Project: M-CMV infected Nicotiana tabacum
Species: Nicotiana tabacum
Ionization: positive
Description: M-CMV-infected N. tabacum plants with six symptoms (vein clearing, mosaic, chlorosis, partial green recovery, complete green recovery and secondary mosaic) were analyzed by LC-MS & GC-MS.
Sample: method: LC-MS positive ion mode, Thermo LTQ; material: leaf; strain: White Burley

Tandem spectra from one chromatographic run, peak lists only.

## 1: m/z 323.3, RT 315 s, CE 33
98.9:3,
100.0:27,
113.1:7,
127.8:4,
177.3:4,
191.1:3,
206.2:3,
207.3:4,
218.1:3,
219.2:3,
220.3:8,
221.2:13,
230.2:3,
232.3:4,
234.2:4,
235.3:5,
239.3:4,
243.4:6,
244.3:7,
245.3:6,
250.3:6,
258.3:7,
259.3:5,
260.3:3,
261.3:9,
262.4:9,
276.3:3,
277.4:3,
280.4:8,
285.3:4,
286.5:17,
287.3:26,
288.4:21,
304.4:13,
305.4:59,
306.5:100

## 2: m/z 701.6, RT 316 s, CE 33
395.4:9,
396.3:2,
497.5:100,
498.4:22,
599.4:3,
683.5:5

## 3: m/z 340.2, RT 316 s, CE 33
136.9:4,
159.1:3,
177.2:10,
179.2:4,
195.3:7,
201.3:2,
203.2:15,
221.3:7,
229.3:8,
243.2:30,
247.2:3,
259.3:5,
261.2:60,
269.2:21,
287.3:97,
303.7:3,
304.5:13,
305.3:7,
312.2:7,
321.7:18,
322.3:100

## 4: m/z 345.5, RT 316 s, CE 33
134.0:5,
175.0:5,
222.2:3,
261.2:18,
262.3:3,
284.5:5,
299.1:2,
303.4:20,
309.5:5,
313.5:4,
327.3:100,
328.3:18

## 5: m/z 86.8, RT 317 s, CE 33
86.1:8,
87.0:100

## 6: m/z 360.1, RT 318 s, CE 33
163.0:19,
341.4:4,
342.4:12,
343.0:100

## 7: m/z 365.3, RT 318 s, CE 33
227.0:2,
228.0:2,
243.1:100,
244.1:11,
301.2:2,
315.3:2,
319.4:10,
320.5:3,
329.5:2,
332.3:3,
333.2:2,
334.2:2,
346.4:4,
347.5:12,
348.5:2

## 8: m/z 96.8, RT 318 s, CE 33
95.8:100,
96.9:50

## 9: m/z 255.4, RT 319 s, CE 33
130.0:100,
131.1:8,
156.0:11

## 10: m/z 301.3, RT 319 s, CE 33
171.0:8,
245.1:100,
246.0:11,
255.3:6,
283.2:4

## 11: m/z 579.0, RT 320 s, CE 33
301.3:100,
509.4:3,
510.4:2

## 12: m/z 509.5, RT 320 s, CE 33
185.1:22,
195.0:3,
203.1:100,
259.0:80,
260.1:7,
277.2:4,
293.6:7,
301.4:9,
304.4:6,
329.3:7,
330.2:8,
347.4:62,
348.3:16,
380.7:5,
401.4:4,
427.2:3,
431.7:5,
433.6:3,
440.1:6,
441.0:9,
441.6:6,
453.4:9,
454.3:4,
462.4:6,
463.4:4,
472.0:12,
472.6:20,
473.5:7,
474.9:5,
476.7:4,
477.4:10,
480.5:3,
490.4:5,
491.5:18,
492.9:8,
499.6:4

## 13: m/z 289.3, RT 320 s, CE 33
106.0:2,
132.9:2,
135.0:3,
149.2:2,
161.1:3,
163.1:2,
201.3:2,
215.1:7,
229.3:2,
231.2:6,
245.4:4,
271.3:100

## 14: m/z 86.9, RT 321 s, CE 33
85.8:4,
86.9:100

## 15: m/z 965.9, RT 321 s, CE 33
405.3:2,
519.5:7,
525.5:3,
681.5:100,
682.5:27,
687.5:39,
688.7:14,
803.8:8,
804.9:3

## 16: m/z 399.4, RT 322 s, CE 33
199.1:27,
299.1:100,
300.1:10

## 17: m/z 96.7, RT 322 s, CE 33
95.8:100,
96.9:33

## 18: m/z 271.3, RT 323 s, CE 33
81.0:4,
93.0:4,
94.9:11,
105.0:6,
107.0:7,
109.0:13,
119.0:19,
121.1:14,
123.0:16,
133.0:20,
135.0:20,
137.1:5,
145.1:10,
147.1:40,
149.1:23,
159.0:26,
161.1:36,
163.0:26,
173.1:34,
175.1:28,
177.2:27,
187.1:50,
188.4:7,
189.2:24,
191.2:7,
200.5:2,
201.1:63,
202.2:3,
203.2:4,
215.2:100,
216.3:5,
228.1:3,
229.3:45,
243.2:14,
253.1:13,
271.3:3

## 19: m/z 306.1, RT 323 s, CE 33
119.1:2,
122.9:3,
133.0:4,
147.1:4,
159.2:3,
163.2:7,
165.1:3,
173.2:2,
175.2:3,
177.3:2,
181.1:3,
187.1:4,
189.2:2,
191.3:3,
199.1:3,
205.2:6,
215.1:8,
217.1:4,
229.1:21,
230.3:3,
231.3:7,
233.3:3,
243.3:3,
245.3:5,
247.3:7,
259.1:5,
260.5:2,
261.3:4,
263.2:3,
269.3:26,
271.3:100,
273.2:23,
274.3:4,
287.2:67,
288.2:54,
289.2:57

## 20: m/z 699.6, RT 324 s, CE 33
365.3:6,
421.4:3,
537.5:100,
538.6:26

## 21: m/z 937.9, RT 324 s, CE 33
405.1:3,
497.5:6,
519.5:7,
659.6:90,
660.6:24,
681.6:100,
682.6:29,
775.8:11,
776.9:5

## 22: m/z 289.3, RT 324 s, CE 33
94.9:3,
109.1:2,
123.0:3,
133.1:5,
135.0:6,
147.1:3,
149.1:2,
161.1:5,
163.2:2,
165.0:3,
175.2:3,
177.1:2,
179.3:3,
187.1:3,
201.2:4,
203.3:3,
205.3:3,
215.2:7,
229.3:4,
231.2:33,
233.3:4,
245.3:10,
271.3:100

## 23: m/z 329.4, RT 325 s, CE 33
311.3:100,
312.4:24

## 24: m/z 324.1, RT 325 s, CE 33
100.0:16,
113.0:16,
185.4:6,
191.5:9,
197.7:14,
206.8:8,
217.0:10,
219.2:12,
221.3:25,
222.6:8,
225.2:8,
235.1:7,
239.3:15,
243.3:7,
244.5:12,
246.2:11,
250.4:7,
262.2:8,
269.2:8,
276.3:9,
277.4:10,
278.5:6,
279.4:7,
280.5:14,
281.4:8,
286.5:12,
287.5:29,
288.5:28,
291.3:48,
292.3:8,
295.2:12,
304.7:13,
305.3:94,
306.4:100,
307.4:27,
308.8:11

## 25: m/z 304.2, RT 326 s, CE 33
199.0:18,
271.4:6,
286.2:9,
286.9:100

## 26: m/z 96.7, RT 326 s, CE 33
95.9:100,
96.9:24

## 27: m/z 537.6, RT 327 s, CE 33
185.0:30,
203.1:100,
204.1:4,
259.1:88,
260.1:4,
261.3:3,
277.3:2,
281.1:10,
282.1:9,
299.1:9,
320.5:3,
357.2:3,
358.5:2,
375.3:79,
376.5:19,
377.7:3,
426.5:2,
428.3:2,
429.7:2,
447.4:3,
478.4:3,
479.0:2,
481.4:8,
482.5:5,
503.0:11,
503.7:4,
505.1:4,
506.6:3,
518.1:7,
519.0:26,
519.8:25,
520.6:5

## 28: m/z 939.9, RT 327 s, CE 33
497.5:3,
519.6:5,
520.5:2,
659.7:56,
660.6:24,
661.6:7,
681.5:100,
682.6:46,
683.6:10,
775.7:8,
776.8:6

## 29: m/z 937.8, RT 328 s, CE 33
405.3:2,
497.6:4,
519.5:7,
659.7:54,
660.8:13,
681.6:100,
682.6:28,
775.8:9,
776.7:4

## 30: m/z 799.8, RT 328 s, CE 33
519.5:90,
520.5:22,
521.5:100,
522.6:22

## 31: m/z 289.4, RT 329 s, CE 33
94.9:2,
109.0:3,
111.0:2,
119.1:2,
123.1:4,
133.0:6,
135.1:6,
147.2:3,
149.2:2,
161.0:6,
163.1:2,
165.1:3,
173.2:3,
175.2:2,
177.1:3,
179.2:3,
187.1:3,
201.2:5,
203.3:3,
205.2:4,
215.2:8,
229.3:3,
231.3:22,
233.4:4,
245.2:9,
271.4:100

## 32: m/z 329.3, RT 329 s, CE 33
114.8:2,
163.0:2,
187.0:7,
211.3:2,
237.4:3,
269.2:2,
282.4:5,
283.4:4,
294.2:3,
296.6:2,
310.7:23,
311.4:100,
312.4:5

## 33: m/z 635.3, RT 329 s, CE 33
329.4:100

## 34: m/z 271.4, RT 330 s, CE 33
81.0:5,
94.9:12,
105.0:7,
107.1:4,
109.0:12,
119.0:18,
121.0:15,
123.0:13,
130.9:3,
133.1:16,
135.0:12,
137.1:6,
145.1:14,
146.6:9,
147.2:24,
149.0:20,
159.0:28,
161.1:30,
163.2:22,
173.2:47,
174.2:3,
175.2:22,
177.2:11,
187.1:40,
188.1:3,
189.1:31,
191.2:6,
201.2:59,
202.3:3,
203.3:3,
215.1:100,
216.2:9,
228.3:4,
229.3:40,
243.2:11,
244.3:5

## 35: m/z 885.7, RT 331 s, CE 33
547.5:52,
548.5:16,
575.5:3,
579.5:5,
607.5:100,
608.5:27,
857.8:15,
858.9:9

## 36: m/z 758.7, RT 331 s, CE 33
249.1:24,
281.3:49,
282.2:17,
283.5:9,
299.1:20,
307.4:9,
341.5:13,
358.9:19,
397.4:12,
415.7:11,
429.6:16,
442.1:12,
455.2:9,
465.5:13,
478.6:45,
481.5:100,
491.5:33,
496.7:61,
502.5:51,
503.8:64,
520.6:12,
552.0:12,
561.7:14,
575.3:19,
577.7:11,
593.9:10,
595.7:18,
629.7:14,
668.0:12,
689.1:10,
699.4:15,
704.2:10,
711.3:35,
715.9:19,
739.3:41,
741.8:16

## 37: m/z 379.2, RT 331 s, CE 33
250.1:100,
361.3:20,
362.0:87

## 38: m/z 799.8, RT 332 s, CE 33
519.6:100,
520.6:19,
521.6:80,
522.6:20

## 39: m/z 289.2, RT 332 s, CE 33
123.0:3,
133.2:4,
135.1:4,
147.0:3,
161.2:3,
163.2:3,
165.1:3,
187.2:3,
191.1:2,
201.1:4,
203.3:2,
205.2:3,
215.1:7,
229.2:4,
231.3:17,
245.3:7,
271.3:100

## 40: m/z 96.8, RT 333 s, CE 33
95.8:100,
96.8:35
